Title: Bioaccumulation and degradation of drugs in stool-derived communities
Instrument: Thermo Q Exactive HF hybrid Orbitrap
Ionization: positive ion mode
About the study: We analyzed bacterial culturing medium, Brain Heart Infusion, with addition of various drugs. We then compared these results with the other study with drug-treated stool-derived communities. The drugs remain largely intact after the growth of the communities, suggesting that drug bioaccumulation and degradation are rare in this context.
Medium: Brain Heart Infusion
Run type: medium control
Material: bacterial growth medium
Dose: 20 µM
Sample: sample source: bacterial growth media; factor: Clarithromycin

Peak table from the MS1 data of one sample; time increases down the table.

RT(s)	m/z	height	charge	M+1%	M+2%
132	339.166	3.3e5	-	-	-
132	604.345	1.5e6	1	36	-
132	239.139	1.5e6	-	-	-
132	240.171	1.4e6	-	-	-
132	88.076	1.3e6	-	-	-
132	335.146	1.1e6	-	-	-
132	140.082	9.2e5	-	-	-
132	258.134	8.2e5	-	-	-
132	185.092	7.4e5	-	-	-
132	302.171	7.0e5	-	-	-
132	259.129	6.8e5	-	-	-
132	441.223	6.7e5	-	-	-
132	379.198	4.9e5	-	-	-
132	123.055	4.4e5	-	-	-
132	190.107	4.2e5	-	-	-
133	358.143	2.5e6	1	15	-
133	404.133	2.2e6	1	12	-
133	689.435	2.1e6	1	44	10
133	209.129	1.2e6	-	-	-
133	232.129	5.7e5	-	-	-
133	236.059	5.1e5	-	-	-
133	188.139	4.3e5	-	-	-
133	273.156	3.4e5	-	-	-
133	368.218	3.3e5	-	-	-
133	373.245	3.2e5	-	-	-
133	344.182	2.8e6	1	17	-
133	235.075	1.8e6	-	-	-
133	345.221	1.4e6	2	45	-
133	225.123	1.3e6	-	-	-
133	317.182	1.0e6	-	-	-
133	232.168	8.3e5	-	-	-
133	484.313	8.3e5	1	26	-
133	429.235	7.5e5	-	-	-
133	193.097	6.6e5	-	-	-
133	199.108	5.1e5	-	-	-
133	250.119	4.8e5	-	-	-
133	653.339	4.7e5	-	-	-
133	132.572	3.9e5	-	-	-
133	183.077	3.6e5	-	-	-
133	483.287	3.5e5	2	56	-
133	189.123	3.5e5	-	-	-
133	318.166	3.5e5	-	-	-
134	419.232	2.2e6	1	17	-
134	233.103	2.1e6	-	-	-
134	338.182	2.0e6	1	17	-
134	203.129	1.2e6	-	-	-
134	228.123	7.6e5	-	-	-
134	291.134	3.9e5	-	-	-
134	265.653	3.5e5	-	-	-
134	343.188	3.0e6	-	-	-
134	474.235	9.8e5	1	31	-
134	162.076	6.1e5	-	-	-
134	226.118	4.5e5	-	-	-
134	334.140	4.4e5	-	-	-
134	340.047	3.2e5	-	-	-
134	713.067	2.9e6	1	11	90
134	711.070	2.5e6	1	13	-
134	717.061	1.3e6	-	-	-
134	709.073	1.3e6	-	-	-
134	329.150	1.1e6	-	-	-
134	719.058	5.9e5	-	-	-
134	446.054	4.7e5	-	-	-
134	499.057	4.7e5	-	-	-
134	338.050	4.0e5	-	-	-
134	531.795	3.2e5	-	-	-
135	132.066	2.2e6	-	-	-
135	146.081	1.3e6	-	-	-
135	229.083	6.6e5	-	-	-
135	63.790	5.5e5	-	-	-
135	288.135	3.3e5	-	-	-
135	202.082	2.5e6	-	-	-
135	160.108	2.3e6	-	-	-
135	247.108	2.0e6	-	-	-
135	375.191	1.3e6	-	-	-
135	279.098	1.2e6	1	15	-
135	185.056	1.1e6	-	-	-
135	332.127	6.7e5	-	-	-
135	233.112	3.3e5	-	-	-
136	63.790	1.5e6	-	-	-
136	253.029	1.5e6	-	-	-
136	167.081	1.4e6	-	-	-
136	157.108	1.2e6	-	-	-
136	159.124	1.1e6	-	-	-
136	336.192	1.1e6	-	-	-
136	213.087	7.5e5	-	-	-
136	126.055	7.0e5	-	-	-
136	237.134	5.4e5	-	-	-
136	130.050	4.8e5	-	-	-
136	194.129	4.6e5	-	-	-
136	167.118	3.9e5	-	-	-
136	141.102	4.5e6	-	-	-
136	216.098	3.2e6	-	-	-
136	210.101	2.0e6	-	-	-
136	273.192	1.6e6	-	-	-
136	263.025	1.5e6	-	-	-
136	84.912	1.4e6	-	-	-
136	217.118	1.3e6	-	-	-
136	235.144	1.1e6	-	-	-
136	63.791	1.0e6	-	-	-
136	348.191	9.8e5	-	-	-
